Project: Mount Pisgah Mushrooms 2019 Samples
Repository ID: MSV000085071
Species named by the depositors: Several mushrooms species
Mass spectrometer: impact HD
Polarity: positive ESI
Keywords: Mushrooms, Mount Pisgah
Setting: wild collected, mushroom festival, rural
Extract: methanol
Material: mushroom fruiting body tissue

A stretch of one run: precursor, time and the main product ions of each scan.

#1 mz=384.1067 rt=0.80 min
major	252.0570
moderate	95.0308 162.0546 279.1566 338.2325
minor	136.0373 188.0364 192.0319 205.0491 206.0491 234.0452 253.0592 261.1445 280.1598 281.1689 295.1523 339.2351 384.1046

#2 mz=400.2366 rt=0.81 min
major	297.1679
moderate	95.0310 279.1560 356.2439
minor	113.0435 118.0596 121.0762 185.0775 237.1416 280.1578 295.1519 298.1711 299.1748 313.1626 338.2330 339.2340 357.2476

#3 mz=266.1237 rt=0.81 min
major	105.0417
moderate	162.0801 235.1021 266.1237
minor	79.0224 103.0272 106.0449 117.0440 134.0707 137.0225 146.0707 150.0914 151.0987 163.0823 207.1046 218.0737 236.0957 248.1118 249.1436 253.1127

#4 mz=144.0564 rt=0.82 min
major	115.0270 117.0320 144.0560
moderate	91.0243 116.0331 127.0281 142.0405
minor	77.0069 89.0085 90.0167 102.0174 103.0259 105.0164 113.0019 118.0385 126.0194 128.0250 129.0303 141.0324

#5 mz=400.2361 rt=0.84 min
major	297.1679
moderate	95.0309 279.1563 356.2445
minor	96.0350 113.0438 118.0591 121.0743 144.0563 236.1317 237.1427 261.1440 280.1597 295.1520 298.1715 299.1751 313.1632 338.2333 339.2369 357.2462 358.2511

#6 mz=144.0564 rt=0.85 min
major	115.0270 117.0322 144.0558
moderate	91.0242 116.0322 142.0407
minor	77.0071 89.0086 90.0166 92.0274 103.0260 105.0173 118.0366 126.0204 127.0285 128.0246 129.0285

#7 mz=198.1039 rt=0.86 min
major	95.0310 164.0594
moderate	182.0719
minor	68.0167 93.0151 94.0119 96.0341 97.0107 111.0268 121.0129 122.0087 136.0612 139.0252 154.1109 165.0605

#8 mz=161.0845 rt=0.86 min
major	144.0563
moderate	115.0270 117.0414 143.0486
minor	91.0245 116.0293 118.0403 127.0287 128.0248 134.0344 142.0402 145.0598 155.0374

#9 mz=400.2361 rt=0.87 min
major	297.1677
moderate	95.0309 279.1564 298.1716 356.2440
minor	96.0343 113.0439 121.0743 144.0557 237.1429 280.1597 295.1515 299.1730 313.1617 338.2329 339.2358 357.2463

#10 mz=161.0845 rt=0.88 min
major	144.0564
moderate	115.0270 117.0414 143.0483
minor	91.0244 103.0251 116.0287 118.0400 127.0283 128.0255 134.0348 142.0406 145.0594 155.0371

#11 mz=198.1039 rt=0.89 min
major	95.0307 164.0590
moderate	182.0713
minor	68.0170 69.0005 84.9976 93.0159 94.0102 96.0336 97.0110 110.0332 111.0274 121.0127 122.0091 136.0626 139.0252 140.0227 154.1096 165.0614 183.0738

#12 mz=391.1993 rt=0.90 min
major	230.1214
moderate	212.1098 307.1530 355.1763
minor	86.0652 116.0434 125.9987 127.0065 128.0804 144.0558 164.0844 170.0960 184.0745 185.0772 186.0836 194.0599 194.0988 213.1156 227.0459 229.1367 231.1247 242.0851 248.1326 259.0928 308.1559 337.1649 356.1775 373.1880

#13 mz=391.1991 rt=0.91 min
major	230.1215
moderate	212.1093 307.1526 355.1762
minor	86.0654 98.0675 116.0437 125.9977 127.0068 128.0821 144.0563 164.0843 170.0945 184.0748 185.0769 186.0843 194.0618 194.0977 227.0465 229.1371 231.1244 242.0865 248.1324 259.0923 308.1553 337.1648 356.1793 373.1872

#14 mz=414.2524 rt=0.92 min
major	311.1841
moderate	95.0312 279.1559 312.1875 338.2325 370.2602
minor	96.0341 113.0434 116.0440 121.0747 127.0059 144.0560 149.0728 158.0934 185.0780 229.1376 237.1434 261.1443 280.1586 293.1734 309.1133 313.1874 327.1799 339.2348 371.2633

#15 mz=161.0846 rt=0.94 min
major	144.0562
moderate	115.0267 117.0414 143.0486
minor	91.0240 116.0289 118.0401 127.0282 128.0257 142.0408 145.0598 155.0370

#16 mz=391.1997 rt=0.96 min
major	230.1214
moderate	212.1094 307.1521 355.1762
minor	86.0668 116.0435 127.0079 128.0811 144.0563 164.0849 184.0757 185.0768 194.0987 213.1149 229.1372 231.1250 242.0855 248.1336 308.1561 337.1643 356.1796 373.1872

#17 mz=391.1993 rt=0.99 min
major	230.1215
moderate	212.1094 307.1526 355.1762
minor	86.0657 98.0673 116.0434 128.0816 144.0558 164.0845 170.0960 184.0755 185.0782 194.0604 194.0976 196.1131 213.1151 229.1377 231.1246 232.1293 242.0856 248.1332 308.1547 337.1653 356.1793 373.1867

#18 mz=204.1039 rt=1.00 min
major	132.0187 178.0284
moderate	160.0167
minor	70.0316 73.9919 104.0218 116.0428 118.0378 132.0547 133.0228 143.0477 144.0574 146.0363 179.0317

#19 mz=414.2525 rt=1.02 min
major	311.1844
moderate	95.0310 279.1570 312.1872 338.2325 370.2607
minor	96.0335 113.0438 116.0429 121.0745 127.0064 144.0553 149.0501 149.0734 158.0942 185.0773 229.1376 237.1429 238.1446 261.1421 280.1607 293.1728 309.0587 309.1160 313.1885 327.1815 339.2352 371.2633

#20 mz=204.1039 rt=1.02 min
major	132.0190 178.0288
moderate	160.0165
minor	70.0326 73.9917 104.0211 116.0428 118.0374 132.0547 133.0217 139.0250 146.0370 161.0183 179.0307

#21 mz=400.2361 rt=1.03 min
major	297.1678
moderate	95.0307 279.1565 295.1521 298.1712 356.2440
minor	96.0338 113.0443 121.0753 144.0565 184.0687 185.0760 192.0815 237.1398 280.1599 296.1552 299.1733 313.1621 338.2329 339.2328 354.2308 357.2461

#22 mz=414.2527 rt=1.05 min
major	311.1844
moderate	95.0310 279.1562 312.1888 338.2332 370.2607
minor	113.0437 121.0743 127.0060 144.0563 149.0714 158.0951 185.0757 235.1272 237.1429 238.1465 261.1439 280.1594 293.1724 309.0645 309.1136 327.1812 339.2347 371.2637

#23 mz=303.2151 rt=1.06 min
major	144.0563
moderate	146.0565
minor	71.0530 84.0492 86.0652 100.0467 102.0633 125.9985 130.0386 130.0968 136.0374 137.0399 143.0479 145.0597 156.0567 174.0543 182.1336 185.0809 186.0715 198.1300 205.1369 241.2106 244.1367 245.0566 261.1909 276.1066 285.2048 303.2151

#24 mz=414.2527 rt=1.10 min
major	311.1841
moderate	95.0309 279.1556 312.1868 338.2321 370.2599
minor	113.0431 121.0746 127.0063 144.0562 158.0944 235.1280 237.1430 238.1457 261.1451 280.1596 293.1735 309.1136 313.1895 327.1809 339.2347 371.2639

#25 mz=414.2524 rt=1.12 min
major	311.1843
moderate	95.0309 279.1562 312.1876 338.2331 370.2602
minor	96.0342 113.0438 121.0751 144.0563 149.0492 149.0737 158.0940 235.1246 237.1430 253.1387 261.1436 280.1593 293.1725 309.1139 313.1889 327.1786 339.2348 371.2624

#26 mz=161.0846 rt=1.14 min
major	144.0564
moderate	115.0270 117.0415 143.0486
minor	91.0243 103.0257 116.0312 118.0409 127.0283 128.0252 142.0405 145.0597 155.0372

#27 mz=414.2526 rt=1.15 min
major	311.1843
moderate	95.0310 279.1566 312.1875 338.2325 370.2608
minor	96.0341 113.0432 121.0746 127.0063 144.0572 149.0509 149.0725 158.0941 185.0787 237.1433 261.1470 280.1592 293.1741 309.1138 313.1917 327.1808 339.2340 371.2632

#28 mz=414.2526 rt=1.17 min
major	311.1843
moderate	95.0309 279.1561 312.1881 338.2334 370.2611
minor	113.0435 121.0748 127.0067 144.0563 149.0513 158.0946 237.1435 280.1600 293.1707 309.1133 313.1916 327.1791 339.2374 371.2649

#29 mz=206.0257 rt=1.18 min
major	132.0188 160.0166 178.0285
minor	73.9915 104.0220 105.0409 121.0127 133.0221 139.0255 161.0200 179.0314 206.0251

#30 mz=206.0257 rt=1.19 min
major	132.0188 160.0165 178.0287
minor	73.9915 104.0215 105.0418 121.0130 133.0224 139.0259 161.0202 179.0316 206.0252

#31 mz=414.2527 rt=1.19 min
major	311.1843
moderate	95.0310 279.1563 312.1872 338.2327 370.2605
minor	96.0344 113.0431 121.0742 127.0060 138.0309 144.0564 149.0501 158.0946 237.1428 238.1457 254.1227 261.1443 280.1587 293.1706 309.1147 327.1800 339.2380 352.2485 371.2633

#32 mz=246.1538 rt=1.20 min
major	84.9979
moderate	144.0564
minor	83.0182 86.0013 129.0512 144.0771 185.0606 187.0752 246.1534

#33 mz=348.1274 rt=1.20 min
major	185.0773 245.0577
moderate	91.0243 119.0220 125.9987 127.0050 144.0564 183.0706 304.1343
minor	98.9842 120.9840 124.9908 130.0396 141.9953 143.0035 145.0603 157.0433 170.0532 184.0755 186.0820 187.0749 217.0606 227.0484 246.0595 247.0544 261.0530 289.0505 346.2019

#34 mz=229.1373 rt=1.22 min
major	116.0434
moderate	70.0325 86.0658 127.0066
minor	87.0698 93.0146 99.9929 117.0471 124.9936 125.9982 128.0094 130.0410 143.0042 182.0783 185.0516 186.0872 195.0269

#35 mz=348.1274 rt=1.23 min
major	185.0775 245.0581
moderate	119.0228 125.9989 127.0060 144.0560 183.0706 217.0609 304.1348
minor	91.0244 98.9851 120.0260 120.9836 124.9897 130.0386 141.9939 145.0602 157.0424 170.0516 184.0754 186.0794 187.0755 246.0619 247.0532 261.0538 289.0487 305.1367 346.2028

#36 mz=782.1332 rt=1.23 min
major	144.0564
moderate	161.0846 622.0281
minor	145.0595 162.0871 623.0310

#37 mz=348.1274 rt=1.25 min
major	185.0773 245.0576
moderate	91.0245 119.0222 125.9984 127.0059 144.0562 183.0705 304.1348
minor	98.9848 130.0381 141.9944 170.0544 184.0768 186.0790 187.0737 217.0611 218.0629 246.0607 247.0540 261.0538 305.1384 346.2004

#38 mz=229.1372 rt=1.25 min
major	116.0437
moderate	70.0325 86.0659 127.0062
minor	99.9905 105.0398 117.0455 125.9984 128.0120 130.0388 143.0007 147.0684 152.9872 167.0565 170.0513 185.0786 186.0850 195.0272 227.1195

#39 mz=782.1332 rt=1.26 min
major	144.0564
moderate	161.0843 622.0283
minor	145.0599 162.0879 623.0331

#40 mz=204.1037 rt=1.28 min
major	132.0189 178.0290
moderate	73.9919 160.0157
minor	70.0328 88.0461 95.0566 96.0168 97.0102 99.0141 104.0205 105.0405 116.0435 117.0431 121.0125 128.0265 133.0189 134.0545 138.0313 139.0251 143.0482 144.0559 145.0566 146.0335 150.0339 160.0874 179.0321 188.0163

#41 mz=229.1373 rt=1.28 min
major	116.0434 127.0060
moderate	70.0325 86.0660 142.0986
minor	69.0220 71.0354 72.0151 87.0698 94.0259 94.9957 95.0299 98.9825 99.9922 109.0359 117.0463 126.0013 128.0091 143.0011 144.0572 150.0332 153.0355 159.1266 170.0491 185.0798 186.0580 186.0808 199.0890

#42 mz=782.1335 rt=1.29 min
major	144.0565
moderate	161.0846 622.0287
minor	145.0597 162.0883 623.0313

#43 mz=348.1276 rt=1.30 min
major	125.9985 185.0775 245.0579
moderate	91.0244 119.0224 127.0060 183.0708 304.1340
minor	98.9852 120.9840 124.9906 130.0401 141.9953 144.0571 157.0446 170.0529 184.0770 186.0796 187.0740 216.0521 217.0607 246.0609 247.0546 261.0543 305.1385 346.2054

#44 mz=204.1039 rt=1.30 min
major	73.9915 132.0195 160.0167 178.0289
moderate	70.0331
minor	84.0142 89.0283 90.0316 93.0162 99.0169 105.0122 105.0404 116.0427 121.0122 124.0192 125.9981 127.0071 129.0451 130.0658 133.0238 134.0552 138.0257 139.0251 144.0440 145.0695 157.0535 158.0953 160.0860

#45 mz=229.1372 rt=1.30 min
major	86.0656 116.0431 127.0063
moderate	70.0321 142.0978 159.1251
minor	81.0023 85.9752 98.0295 99.9930 107.0561 114.0260 124.9915 126.0007 128.0097 140.0213 143.0037 143.0599 144.0561 145.0245 152.0451 152.9882 168.0549 170.0560 183.0815 185.0498 185.0743 186.0830

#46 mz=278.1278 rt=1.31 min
major	144.0565
moderate	74.9940 84.9971 118.0593 278.1276
minor	84.0493 91.0237 95.0314 114.0272 117.0088 117.0425 130.0345 130.0620 145.0591 147.0277 149.0358 152.0496 152.0824 157.0378 158.0303 162.0311 170.0561 185.0791 188.0473 191.0603 198.0900 216.1070 219.0524

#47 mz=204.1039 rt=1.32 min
major	73.9910 132.0190 160.0164 178.0287
moderate	70.0321 116.0439 144.0559
minor	81.0039 84.9995 88.0469 95.0202 97.0081 99.0171 100.0460 104.0210 105.0436 107.0537 117.0446 118.0604 121.0114 123.0547 126.0000 132.0522 134.0551 138.0302 139.0263 158.0942 162.0403

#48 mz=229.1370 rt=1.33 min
major	116.0432 127.0065
moderate	70.0328 86.0658 142.0980 170.0517
minor	72.9960 94.0231 95.0358 99.9927 114.0290 125.9976 128.0102 129.0011 130.0968 134.0355 141.1158 143.0007 143.0572 143.0998 144.0206 144.0558 151.9859 152.9875 159.1268 182.0767 186.0871 211.0683

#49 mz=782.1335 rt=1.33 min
major	144.0564
moderate	161.0847 622.0295
minor	145.0601 162.0878 623.0291

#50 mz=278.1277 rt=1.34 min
major	74.9944 144.0569
moderate	84.9976 118.0591 145.0580 278.1288
minor	76.9860 84.0494 87.0128 91.0254 105.0423 117.0118 123.0640 130.0604 143.0462 146.0365 147.0700 161.0470 164.0675 170.0963 171.0439 185.0764 200.0633 205.0790 216.1038 219.0497 221.1074 260.1478

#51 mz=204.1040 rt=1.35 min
major	73.9917 132.0188 178.0283
moderate	70.0318 116.0428 160.0179
minor	68.9993 71.0173 81.0023 88.0452 95.0566 96.0150 97.0093 98.0304 99.0163 100.0474 104.0230 105.0152 105.0424 112.9641 118.0381 121.0130 124.9670 134.0567 144.0536 158.0925 179.0325 187.0997
